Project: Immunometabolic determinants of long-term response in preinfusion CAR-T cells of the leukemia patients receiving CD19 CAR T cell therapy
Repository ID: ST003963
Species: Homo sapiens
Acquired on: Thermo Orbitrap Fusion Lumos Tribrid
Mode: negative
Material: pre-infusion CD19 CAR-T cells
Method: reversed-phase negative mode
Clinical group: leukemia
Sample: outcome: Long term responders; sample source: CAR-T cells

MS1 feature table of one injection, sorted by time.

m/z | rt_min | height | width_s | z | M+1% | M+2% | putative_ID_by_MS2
117.0194 | 2.78 | 4.2e5 | 5 | 1 | 16 | - |
243.0623 | 2.83 | 6.7e5 | 5 | 1 | 9 | 1 |
205.8390 | 2.91 | 5.1e5 | 24 | - | - | - |
207.8363 | 2.92 | 5.1e5 | 24 | - | - | - |
235.9262 | 2.94 | 1.7e6 | 84 | 1 | 5 | - |
215.8685 | 2.95 | 5.0e5 | 24 | - | - | - |
207.9307 | 2.96 | 6.9e5 | 72 | - | - | - |
145.9310 | 2.97 | 4.9e5 | 84 | - | - | - |
186.0774 | 3.22 | 1.7e7 | 7 | 1 | 9 | 1 | C8H12NO4-
254.0648 | 3.22 | 7.2e5 | 8 | 1 | 9 | - | C9H13NNaO6-
286.0023 | 3.22 | 4.2e5 | 8 | 1 | 10 | 10 |
330.9999 | 3.23 | 9.1e5 | 8 | 1 | 12 | 2 |
310.9424 | 3.23 | 4.7e5 | 7 | 1 | 9 | 61 |
190.9288 | 3.52 | 5.0e5 | 84 | - | - | - |
611.1450 | 3.55 | 1.3e6 | 7 | 1 | 24 | 10 |
112.9857 | 3.91 | 5.3e5 | 75 | - | - | - | C2F3O2-
267.0737 | 3.97 | 2.0e7 | 3 | 1 | 10 | 1 |
282.0846 | 3.97 | 1.8e6 | 3 | 1 | 11 | 1 | Guanosine, C10H13N5O5 [M-H]-
665.1843 | 3.97 | 9.1e5 | 3 | 1 | 26 | 5 |
335.0614 | 3.97 | 8.2e5 | 3 | 1 | 12 | - |
411.9965 | 3.97 | 6.9e5 | 3 | 1 | 38 | 6 |
135.0314 | 3.97 | 5.2e5 | 3 | 1 | 6 | - | C5H3N4O-
586.0965 | 3.97 | 4.5e5 | 3 | 1 | 23 | 5 | C17H26N5O14P2-
535.1552 | 3.97 | 4.3e5 | 2 | 1 | 21 | - |
202.0931 | 3.97 | 4.0e5 | 2 | - | - | - |
378.0982 | 3.98 | 3.9e6 | 3 | 1 | 14 | 3 |
202.0644 | 3.98 | 4.8e5 | 6 | - | - | - |
400.0801 | 3.98 | 4.3e5 | 3 | 1 | 14 | - |
112.9858 | 4.18 | 6.0e5 | 25 | - | - | - |
476.0805 | 4.18 | 4.6e5 | 4 | 1 | 21 | - |
145.0509 | 4.18 | 4.5e5 | 6 | 1 | 8 | - | C6H9O4-
202.0900 | 4.18 | 4.2e5 | 3 | - | - | - |
165.0753 | 4.19 | 2.2e6 | 3 | 1 | 8 | - |
716.2346 | 4.19 | 1.5e6 | 2 | 1 | 37 | 10 |
550.1520 | 4.19 | 1.4e6 | 2 | 1 | 31 | 5 |
596.1576 | 4.19 | 1.2e6 | 2 | 1 | 30 | 6 |
431.0819 | 4.19 | 1.1e6 | 3 | 1 | 19 | 24 |
430.0749 | 4.19 | 1.1e6 | 4 | - | - | - |
386.0851 | 4.19 | 6.5e5 | 3 | 1 | 18 | - |
311.0057 | 4.19 | 5.5e5 | 5 | 1 | 12 | - |
235.9263 | 4.28 | 1.3e6 | 7 | 1 | 4 | 2 |
207.9307 | 4.28 | 4.2e5 | 7 | - | - | - |
151.0705 | 4.50 | 7.1e7 | 3 | 1 | 0 | 1 |
150.0683 | 4.50 | 3.1e6 | 3 | - | - | - |
106.0776 | 4.50 | 2.4e6 | 3 | - | - | - |
173.0527 | 4.50 | 1.4e6 | 5 | - | - | - |
356.0604 | 4.50 | 8.8e5 | 3 | - | - | - |
206.1009 | 4.58 | 6.4e5 | 4 | 1 | 9 | - |
166.1328 | 4.70 | 4.8e5 | 3 | 1 | 7 | - |
151.0710 | 4.98 | 5.1e5 | 34 | - | - | - |
116.9287 | 5.38 | 4.6e5 | 34 | - | - | - |
173.0822 | 5.42 | 4.7e5 | 4 | 1 | 8 | - | C8H13O4-
116.9286 | 5.56 | 4.6e5 | 3 | - | - | - |
134.0474 | 5.57 | 1.2e6 | 12 | - | - | - | Adenine, C5H5N5 [M-H]-
151.0711 | 5.57 | 4.3e5 | 175 | - | - | - |
207.0849 | 5.60 | 3.4e6 | 3 | 1 | 10 | 1 |
245.0933 | 5.67 | 1.7e6 | 3 | 1 | 14 | - |
116.9287 | 5.70 | 5.0e5 | 9 | - | - | - |
171.0666 | 5.70 | 4.8e5 | 5 | 1 | 9 | - | C8H11O4-
134.0474 | 5.76 | 1.2e6 | 10 | - | - | - | Adenine, C5H5N5 [M-H]-
116.9287 | 5.87 | 5.7e5 | 10 | - | - | - |
187.0979 | 5.88 | 1.5e6 | 3 | 1 | 10 | - | C9H15O4-
235.9263 | 6.01 | 5.8e5 | 137 | - | - | - |
116.9287 | 6.19 | 6.0e5 | 33 | - | - | - |
138.0199 | 6.30 | 7.3e5 | 14 | - | - | - |
201.1153 | 6.33 | 6.6e5 | 4 | - | - | - | C10H17O4-
202.0644 | 6.47 | 6.0e5 | 48 | - | - | - |
202.0899 | 6.48 | 4.8e5 | 7 | - | - | - |
202.0900 | 6.60 | 5.3e5 | 13 | - | - | - |
291.0077 | 6.65 | 4.4e5 | 40 | - | - | - |
228.9908 | 6.72 | 4.1e5 | 14 | 1 | 6 | - |
215.1290 | 6.73 | 7.3e5 | 3 | 1 | 12 | - | C11H19O4-
242.1765 | 6.87 | 9.8e5 | 3 | 1 | 13 | - | C13H24NO3-
152.0357 | 6.93 | 5.7e5 | 4 | 1 | 6 | - |
202.0644 | 6.98 | 8.9e5 | 23 | - | - | - |
202.0899 | 7.02 | 5.5e5 | 6 | - | - | - |
279.0076 | 7.03 | 5.7e5 | 6 | 1 | 7 | - |
229.1447 | 7.10 | 6.6e5 | 3 | 1 | 13 | - |
246.9814 | 7.13 | 6.3e5 | 5 | 1 | 4 | - |
297.1533 | 7.16 | 6.0e5 | 22 | 1 | 18 | - | C16H25O3S-
208.0612 | 7.17 | 5.0e5 | 3 | 1 | 11 | - | C10H10NO4-
264.9918 | 7.20 | 9.3e5 | 6 | 1 | 6 | - |
218.9888 | 7.20 | 4.0e5 | 7 | - | - | - |
202.0900 | 7.23 | 1.2e6 | 19 | - | - | - |
296.9982 | 7.24 | 7.5e5 | 5 | 1 | 8 | - |
308.9984 | 7.29 | 4.9e5 | 31 | - | - | - |
278.9882 | 7.35 | 5.0e5 | 6 | - | - | - |
240.9909 | 7.44 | 9.3e5 | 4 | 1 | 7 | - |
243.1605 | 7.44 | 6.7e5 | 3 | 1 | 15 | - | C13H23O4-
193.0876 | 7.46 | 1.4e6 | 3 | 1 | 11 | - |
202.0573 | 7.48 | 5.0e5 | 4 | - | - | - |
211.0360 | 7.48 | 4.0e5 | 4 | - | - | - |
341.0046 | 7.50 | 5.5e5 | 64 | 1 | 10 | - |
256.9858 | 7.51 | 1.2e6 | 3 | 1 | 6 | 34 |
202.0898 | 7.53 | 1.2e6 | 4 | - | - | - |
305.0037 | 7.54 | 5.0e5 | 36 | - | - | - |
253.0470 | 7.55 | 9.1e5 | 3 | 1 | 11 | - |
355.0205 | 7.56 | 4.3e5 | 51 | - | - | - |
202.0612 | 7.58 | 6.5e5 | 12 | - | - | - |
356.9993 | 7.58 | 4.9e5 | 56 | 1 | 9 | - |
